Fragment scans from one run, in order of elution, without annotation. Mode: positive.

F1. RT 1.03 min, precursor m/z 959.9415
strong (>30%): 861.0159 837.5895 835.1432 822.3035 817.5904 802.4212 797.6137 792.6245 785.6917 751.0421 695.3406 670.6661 388.8717 193.0907

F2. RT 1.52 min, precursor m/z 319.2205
strong (>30%): 240.9879 180.9877 162.9746
medium (5-30%): 319.2189 301.1440 288.9977 276.9555 259.0348 242.9824 241.1629 239.1273 182.9934 181.9879 179.1077 167.0518 165.0974 164.9976 164.9717 163.9766 162.8825 106.0874 51.9372

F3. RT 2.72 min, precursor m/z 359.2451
strong (>30%): 247.1750 246.1721
medium (5-30%): 355.1755 325.0864 321.6555 307.1034 301.0922 271.9930 266.1136 257.1387 252.0102 231.0984 214.1772 214.1455 190.0467 186.1516 184.9641 182.0926 169.1186 159.1147 129.1173 95.0884

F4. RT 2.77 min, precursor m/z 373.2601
strong (>30%): 371.1090 355.1225 354.1596 344.0710 342.1171 341.2379 325.0943 316.1359 311.1397 307.0405 298.0591 266.0713 224.1829 222.9360 222.0899 203.0475 186.1624 182.0941 147.1208 121.0799 105.0342 100.1119

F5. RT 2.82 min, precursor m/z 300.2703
strong (>30%): 298.1395 298.1177 286.1254 285.1172 283.1403 259.1051 257.2440 257.0797 237.0254 207.0460 186.1498 186.0402 174.0878 171.1278 162.9727 158.0970 147.0701 140.1418 131.0468 130.9146 109.0657 105.0728

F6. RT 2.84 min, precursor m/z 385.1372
strong (>30%): 383.0798 368.2620 344.1520 323.0956 321.9126 308.9739 267.1633 253.0065 249.1433 244.1609 225.1604 208.0869 207.1119 196.0333 192.1128 181.0565 166.0910 165.1229 164.0709 123.0833 114.1315 100.1122

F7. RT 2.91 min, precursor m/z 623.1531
strong (>30%): 435.1628 434.1624
medium (5-30%): 620.1367 619.8559 579.7266 567.2536 545.1793 436.1602 393.2125 391.2260 369.2140 362.1033 359.0681 356.1625 284.0989 283.1044 274.2427 266.0692 265.0941 264.0659 211.9989 196.0499

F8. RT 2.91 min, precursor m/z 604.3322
strong (>30%): 602.2228 601.3239 601.1871 599.2433 566.2993 555.2866 519.8110 510.1794 467.3009 420.1421 410.7411 382.0996 378.2074 368.1574 350.1186 330.4058 307.8501 295.1710 266.2498 227.1015 224.0769 137.0445

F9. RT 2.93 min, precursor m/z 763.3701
strong (>30%): 460.2194 459.2111 445.2705 444.2713 282.1301 229.1701 164.1072
medium (5-30%): 761.2451 749.2607 745.2057 702.8810 695.7232 568.2967 497.2057 489.3024 381.1914 380.1490 308.1237 305.1866 222.0742 165.1084 125.0741

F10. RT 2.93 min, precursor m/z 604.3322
strong (>30%): 602.2522 602.1891 601.1921 593.1491 561.3436 539.3026 506.1705 498.2871 497.7917 492.2986 467.4815 420.1397 345.1903 259.0744 242.0866 227.1060 214.0489 201.1047 196.0466 190.0164 178.0389 171.0991

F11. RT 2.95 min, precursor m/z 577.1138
strong (>30%): 449.1448 448.1397 376.0830
medium (5-30%): 571.3326 533.1331 493.1932 462.1822 451.1395 450.1384 408.0510 388.6595 382.0373 378.0908 347.1233 331.3253 296.0538 278.0429 268.1074 252.1427 183.0794 170.1138 136.0421

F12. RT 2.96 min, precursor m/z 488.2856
strong (>30%): 486.6523 486.1628 470.2813 466.6987 466.2130 465.2079 451.2112 441.2296 419.1453 414.2578 413.2551 316.0544 277.1408 192.0134 177.0889 173.0828 169.9348 151.0869 145.0975 145.0471 133.0938 107.0838

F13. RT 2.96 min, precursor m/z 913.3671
strong (>30%): 911.3882 502.2226 490.2891 488.3064 442.2615 389.1251 305.1961 243.0941 242.0867 226.0701 225.0777 224.0726 214.0548 196.0432 171.1006
medium (5-30%): 897.4194 584.2446 555.6759 500.1792 435.2079 379.0904 109.0625

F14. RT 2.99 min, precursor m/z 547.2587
strong (>30%): 526.9748 474.2075 473.2009 333.0802
medium (5-30%): 545.2508 521.6685 517.2778 494.1708 482.7432 464.1914 434.1626 429.1633 417.2733 410.1244 381.2249 283.1371 239.1550 237.0359 229.1531 217.0822 191.1128 151.0821

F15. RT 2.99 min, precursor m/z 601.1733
strong (>30%): 572.3572 351.1809 242.0853 224.0740 214.0563 196.0414 121.0866
medium (5-30%): 551.2422 523.2792 511.2968 504.2711 503.7468 452.3134 412.1755 393.1378 384.7577 370.2020 367.0815 298.1535 266.2569 199.1058 160.0485

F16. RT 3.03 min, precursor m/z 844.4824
strong (>30%): 827.5284 672.3733 671.3582 631.8008 624.3340 576.2817 558.2759 540.2637 496.2127 488.9377 488.2968 463.4115 460.2667 459.0815 446.3170 446.2851 443.2148 409.2322 395.2174 229.1481 173.0731 105.0771

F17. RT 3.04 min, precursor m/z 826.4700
strong (>30%): 559.2879 558.2798 444.2678 443.2198 425.2073 409.2315 395.2222 349.2071 282.1292
medium (5-30%): 808.8218 671.3569 604.1503 548.8292 458.6978 452.1752 446.2723 444.2206 419.2427 410.2238 394.1685 261.1308 257.1260

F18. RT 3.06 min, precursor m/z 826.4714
strong (>30%): 813.2879 717.7603 671.3662 560.2762 558.2771 446.2917 443.2209 442.2571 440.2653 426.2021 425.1985 409.2291 395.2110 255.7395 156.1387
medium (5-30%): 702.8129 598.2452 547.6453 418.1729 379.4239 334.0190 184.1340

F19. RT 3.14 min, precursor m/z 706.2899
strong (>30%): 229.1540
medium (5-30%): 704.7827 689.3016 688.3003 687.3655 658.2560 575.2113 543.6287 450.1674 432.1554 409.2293 386.2709 373.0658 372.0939 355.0631 332.1330 265.1405 230.1575 228.1790 191.0606 183.1496 126.8993

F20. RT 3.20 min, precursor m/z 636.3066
strong (>30%): 634.3443 634.2291 591.0629 587.2747 552.5465 539.4230 522.2642 504.2292 471.2201 428.1618 414.4281 406.3082 402.1905 317.1240 295.1916 287.1936 273.2154 271.1534 270.1122 239.0903 203.0163 154.9844

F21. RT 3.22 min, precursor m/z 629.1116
strong (>30%): 627.1133 438.1064 404.1472 196.0414
medium (5-30%): 627.2768 626.2703 625.3090 604.6736 598.1139 597.7610 594.1486 593.1537 581.3382 547.5755 501.5070 471.9075 440.1017 412.2352 349.0958 269.1276 211.9946 140.8592

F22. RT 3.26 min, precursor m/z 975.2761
strong (>30%): 941.3298 940.3289 939.3214 879.3118 524.2003 464.1888 395.2185
medium (5-30%): 943.3372 917.2710 883.2744 881.3041 881.2641 880.2972 821.2653 799.7906 581.1155 569.1057 568.1063 567.0958 525.2099 510.1964 438.1177

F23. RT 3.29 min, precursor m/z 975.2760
strong (>30%): 971.3339 941.3157 939.3230 881.2962 879.3024 527.2158 524.2012 464.1813 440.1025 438.1104
medium (5-30%): 972.3329 942.3199 940.3224 916.2573 882.2882 569.0856 510.1866 506.1799 418.1765 395.2173 335.1853 233.1543

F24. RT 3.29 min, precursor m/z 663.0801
strong (>30%): 627.1125 440.1056 438.1093
medium (5-30%): 661.2864 630.1148 629.1152 628.1188 612.1060 610.6297 580.7865 567.0891 530.0987 472.9414 439.1119 423.1647 363.9272 299.1270 286.1087 229.1528 219.0249 216.1156 211.9990

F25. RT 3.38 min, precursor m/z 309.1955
strong (>30%): 307.1864 289.1789 265.1389
medium (5-30%): 304.1945 265.1080 256.0706 255.0938 242.0198 228.1398 223.1322 209.1073 206.0963 205.8878 195.9442 175.0423 167.0826 159.1172 157.1151 153.9924 141.9882 109.0993 105.0689

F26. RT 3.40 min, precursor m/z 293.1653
strong (>30%): 291.1910 277.1802 234.1546 233.1491 217.1557
medium (5-30%): 291.1967 291.0824 277.2154 275.1979 263.0965 262.0386 259.1246 230.1223 218.1558 215.0783 202.0535 197.0659 188.1202 161.1019 152.0795 109.1045 104.0677

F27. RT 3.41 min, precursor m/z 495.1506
strong (>30%): 478.6703 478.1707 477.6755 477.1753 454.1258 452.1258 416.1603
medium (5-30%): 493.2921 493.1809 492.6767 492.1888 479.6709 479.1723 453.1283 449.1489 380.0721 351.0963 224.0750 211.9930 196.0426 191.0221 185.0482

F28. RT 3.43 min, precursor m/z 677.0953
strong (>30%): 454.1269 453.1274 452.1264
medium (5-30%): 675.2925 643.1333 642.7538 642.1411 641.1367 587.6177 581.1086 543.2067 484.6739 481.2098 455.1290 425.0914 400.0615 380.0710 362.7626 264.0672 212.0008 195.0927 122.0962

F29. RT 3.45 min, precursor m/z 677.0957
strong (>30%): 641.1335 454.1227 452.1262
medium (5-30%): 674.2936 644.1389 643.1340 642.1393 611.1199 581.1119 455.1249 453.1302 424.0990 416.1532 401.0645 400.0548 380.0698 280.0689 264.0659 212.0011
weak (<5%): 554.4761 404.0610 265.0693

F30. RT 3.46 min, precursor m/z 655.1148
strong (>30%): 525.2133 242.0839 224.0750 214.0537 196.0424 190.0183
medium (5-30%): 653.3108 585.0908 570.2413 539.2254 536.2352 526.2150 512.2333 511.2376 466.1252 414.0565 225.0757 197.0485 188.0349 178.0312 172.0068 170.0281

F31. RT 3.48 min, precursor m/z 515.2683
strong (>30%): 513.2783 500.0777 497.1623 491.6567 486.1299 459.2653 421.2553 421.1940 418.6613 374.2819 358.1943 355.1459 317.1563 306.1383 305.9677 269.1052 266.1496 218.1012 214.0478 212.0767 153.0924 105.0690

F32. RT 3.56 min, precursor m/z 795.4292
strong (>30%): 697.2265 682.3449 642.5068 638.3470 632.2464 626.8033 595.2119 568.3071 567.2985 563.1331 554.0358 549.2905 528.2867 526.3984 512.1757 484.9413 421.1490 377.1520 283.0602 282.1335 227.1190 192.1544

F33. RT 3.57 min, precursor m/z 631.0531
strong (>30%): 597.0881 596.0916 595.0933 468.1017 467.1081 466.1051
medium (5-30%): 610.8762 542.7199 498.9478 469.0956 435.7112 396.0542 388.3149 369.2012 345.1552 287.3323 273.2618 257.7841 243.0894 193.1240 166.1605 100.1123

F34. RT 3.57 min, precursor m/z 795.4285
strong (>30%): 751.4229 695.5827 682.6154 682.3567 678.7210 609.2539 567.3134 550.2875 549.2964 548.7689 543.7451 509.2657 505.3165 424.2456 406.2237 367.2115 335.1407 327.1728 238.1191 195.1178 134.0982 115.0918

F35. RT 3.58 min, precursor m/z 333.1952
strong (>30%): 268.1219
medium (5-30%): 331.1885 291.1514 290.1158 286.0551 277.1172 271.1668 270.1158 269.1180 267.1124 260.1317 259.0959 248.1267 245.1008 239.1038 216.1129 213.0691 211.1004 203.0847 202.1108 195.0855 189.1562

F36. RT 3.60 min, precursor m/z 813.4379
strong (>30%): 809.4866 769.4304 718.1875 684.3912 682.3380 643.7686 572.0187 568.2854 567.2938 559.2810 550.2921 549.2964 549.2398 541.2742 537.4377 479.2777 424.2267 406.2158 398.9048 193.1544 171.0968 134.0958

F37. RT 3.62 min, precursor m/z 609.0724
strong (>30%): 607.2405 606.3178 573.1101 386.0544 385.0530 367.0434 238.0554 214.0522 196.0421 178.0308 172.0066
medium (5-30%): 591.1374 574.1246 523.7988 517.2827 449.6931 387.0357 368.0521 352.0657 343.1410 215.0513 153.9967

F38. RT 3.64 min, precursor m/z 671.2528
strong (>30%): 597.2297 570.2515 539.2279 526.2180 525.2122 511.2344
medium (5-30%): 627.2735 625.2546 599.2991 599.2642 571.2520 554.2430 553.2449 541.2344 540.2281 538.2149 537.2228 536.2393 535.2279 512.2414 509.2520 495.2437

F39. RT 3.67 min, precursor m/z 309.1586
strong (>30%): 307.1914 297.0551 293.2426 291.2148 289.1433 285.8699 268.1175 265.2055 244.1269 243.1111 237.1114 233.1757 231.1349 230.9602 222.1109 202.1384 189.0440 159.1174 151.0724 127.1304 120.0878 112.0166

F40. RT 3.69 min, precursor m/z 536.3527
strong (>30%): 534.3409 534.2250 533.3306 307.0777 268.1511 250.1368 168.0991 155.0668
medium (5-30%): 519.4756 421.1380 389.2015 383.9618 381.2369 373.2581 319.0339 242.1778 228.1609 217.0999 217.0772 215.1074 164.0702 150.0882

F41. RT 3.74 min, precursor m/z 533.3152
strong (>30%): 531.3742 381.2253 281.1888 268.1583 250.1422 168.0998 155.0682 154.0840
medium (5-30%): 517.5997 463.1034 453.2116 413.4852 400.0784 375.1979 264.1435 228.1551 196.0941 142.1207 141.0486 128.1130 125.1277 100.1132

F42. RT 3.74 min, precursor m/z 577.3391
strong (>30%): 557.2731 524.6967 520.7061 507.0808 501.2222 499.1714 497.1623 454.7000 438.9160 431.0914 397.1062 396.2104 369.2012 364.2161 357.1140 353.1534 326.9568 311.0822 291.1921 250.0775 149.0197 142.0690

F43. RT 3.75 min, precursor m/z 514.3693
strong (>30%): 228.1595 200.1641
medium (5-30%): 497.1313 452.0684 440.4267 437.1869 372.1095 342.2465 309.2560 287.2367 279.1195 270.0177 242.1729 230.1603 229.1631 214.1463 186.1720 185.1545 157.1452 151.9814 150.0955 142.1228

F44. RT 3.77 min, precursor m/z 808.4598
strong (>30%): 806.5043 805.3291 800.7776 796.4749 795.4370 696.4109 678.3928 677.3931 659.3812 567.2988 562.3263 546.2409 522.3325 437.1886 405.2148 388.2101 381.1364 345.2506 329.0551 264.1180 240.0893 196.0421

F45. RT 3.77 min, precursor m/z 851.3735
strong (>30%): 437.1967
medium (5-30%): 808.0224 804.3636 548.2413 537.0095 521.2428 518.2073 471.2430 454.1279 440.1183 439.3193 438.2009 434.2418 415.2075 409.1264 382.1396 374.1437 317.1780 275.1572 273.1555 240.1353 200.0727

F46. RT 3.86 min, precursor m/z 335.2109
strong (>30%): 333.2008 291.1197 290.1179 281.1080 277.1776 268.1226 257.9731 225.0918 224.0877 223.1116 210.1073 204.1012 199.1191 157.0778
medium (5-30%): 259.1118 239.1120 238.1098 237.0797 229.9381 196.9960 196.1059 151.0724

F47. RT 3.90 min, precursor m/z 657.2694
strong (>30%): 655.7000 655.2303 654.2620 654.2236 653.2259 593.2396 582.2424 581.2247 567.2615 566.2339 565.2269 562.1082 538.2681 521.2460 509.2182 507.3312 505.2264 503.0412 494.2309 471.5227 413.1900 119.0931

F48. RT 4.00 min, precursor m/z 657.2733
strong (>30%): 655.2661 640.2914 639.2789 612.2430 611.2473 593.2332 585.2732 584.2542 566.2546 565.2388 555.2572 533.2241 524.2322 493.2123 242.0829
medium (5-30%): 655.2258 654.2233 594.2402 586.2754 537.2499 511.2281 196.0434

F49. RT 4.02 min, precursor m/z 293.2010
strong (>30%): 291.1991 291.1708 291.1470 290.0749 274.1464 273.1902 271.1668 241.0395 229.0880 209.0788 170.9745 161.1398 160.1329 156.0320 149.1315 146.0006 143.0814 141.1170 125.9908 109.0558 107.0861 61.9091

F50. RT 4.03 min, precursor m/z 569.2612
strong (>30%): 567.2765 567.2424 562.6800 543.2626 541.2811 532.0348 509.2483 476.2024 441.0953 427.6519 422.0114 414.2100 353.9505 350.1862 349.1920 346.7014 335.0679 308.2838 251.1361 209.0673 158.0422 139.0511

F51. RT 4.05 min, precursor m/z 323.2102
strong (>30%): 321.2037 321.1593 306.2141 305.2079 299.0825 291.1437 285.2791 265.1570 263.1979 259.3010 245.1948 243.1733 243.1143 232.8933 225.1916 225.0662 218.9132 189.1672 183.0798 173.1544 170.0571 135.0437

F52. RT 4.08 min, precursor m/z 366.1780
strong (>30%): 321.1105 299.1117 273.1103 251.1154 243.1014
medium (5-30%): 358.1260 313.1147 312.0962 310.1274 308.1172 307.1047 300.1106 256.0902 250.1079 242.0911 238.1122 236.1018 235.0845 229.1039 228.0870 223.1059 216.1211

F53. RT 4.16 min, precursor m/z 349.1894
strong (>30%): 347.1821 347.0722 331.1848 315.6589 314.0944 311.1142 309.1703 291.1552 291.1098 289.1537 288.0785 287.1469 282.1303 275.1624 257.1136 230.9838 227.1822 218.7778 145.0978 127.0722 115.0321 107.0944

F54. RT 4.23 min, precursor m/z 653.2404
strong (>30%): 650.3117 609.2738 579.3792 579.2338 553.2310 552.2402 551.2384 550.1865 537.2720 535.2332 524.1979 523.1952 519.2012 518.2303 517.2299 508.2051 507.2014 493.2234 488.1771 463.2610 462.2345 315.1959

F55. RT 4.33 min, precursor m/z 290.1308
strong (>30%): 275.1945 273.1853 263.1580 255.0784 250.1122 248.0611 233.1182 229.9203 226.9213 224.1625 224.1208 217.0826 215.0552 215.0260 211.0983 205.0095 190.1650 160.1297 155.0293 139.1544 116.0998 95.0870

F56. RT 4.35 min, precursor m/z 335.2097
strong (>30%): 333.1355 328.1927 321.1969 319.2322 302.2197 293.1646 259.8560 257.9772 257.1137 253.1748 245.2418 237.1048 215.9844 211.9986 205.1949 204.0589 183.1150 163.0760 135.1203 125.1038 109.0996 97.0632

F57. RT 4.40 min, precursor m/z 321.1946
strong (>30%): 319.2227 289.1457 280.1461 262.1857 261.1814 240.9888
medium (5-30%): 319.1865 303.2373 299.2619 294.7924 280.6883 280.2016 259.1315 246.1916 245.1888 233.0667 180.9871 177.8770 162.9723 152.1387 122.0172 76.0972

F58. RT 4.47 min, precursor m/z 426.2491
strong (>30%): 423.2801 408.2411 407.2725 399.1517 391.0773 386.8655 386.6776 347.0686 339.2452 338.9227 332.1708 330.9930 330.0739 327.1011 320.1053 313.0865 312.0028 310.2182 288.9271 259.0921 243.1773 157.0855

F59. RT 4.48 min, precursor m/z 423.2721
strong (>30%): 383.2530 381.1130 361.1501 359.6652 359.1369 356.6895 351.1741 347.0983 339.2525 326.1695 322.1740 321.0710 316.9085 310.8789 288.9203 281.1385 269.0377 251.0859 240.2278 200.9745 198.1068 181.1220

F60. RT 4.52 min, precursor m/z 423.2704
strong (>30%): 421.2842 415.7509 409.0537 393.8175 347.8922 336.2240 333.3544 327.1803 311.1877 309.2142 306.1316 297.2098 288.9373 257.0084 252.1055 244.1738 231.1442 212.9647 197.2086 140.1069 130.9263 57.9105

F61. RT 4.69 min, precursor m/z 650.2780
strong (>30%): 647.8052 647.1019 641.2114 630.5766 578.4203 536.1194 527.4725 519.2012 513.1766 509.0011 499.5396 489.7220 453.8138 435.2131 422.1016 390.1332 358.9294 322.9603 299.2100 211.0694 169.1034 151.0652

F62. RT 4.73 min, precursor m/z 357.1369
strong (>30%): 355.2234 334.1479 323.6580 320.1229 318.1425 317.1245 314.1845 311.1118 290.1154 289.1265 281.0988 276.8134 258.1229 254.1033 252.1148 245.1101 245.1012 238.1007 224.0879 211.0866 208.0957 165.1564

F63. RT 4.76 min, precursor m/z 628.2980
strong (>30%): 534.2652 413.2213 357.1457 216.1014
medium (5-30%): 590.2457 546.0637 515.2367 509.2544 484.7137 463.1893 414.2182 390.6522 356.9261 327.1586 292.1974 269.0898 259.7531 248.0704 241.0829 226.1185 212.8917 209.0777

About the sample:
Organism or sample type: Cyanobacteria
Acquired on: maXis
Preparation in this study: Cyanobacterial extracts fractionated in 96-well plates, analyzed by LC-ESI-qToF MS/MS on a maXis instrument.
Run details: method: LC-ESI-qToF MS/MS, maXis
Study: Cyanobacteria
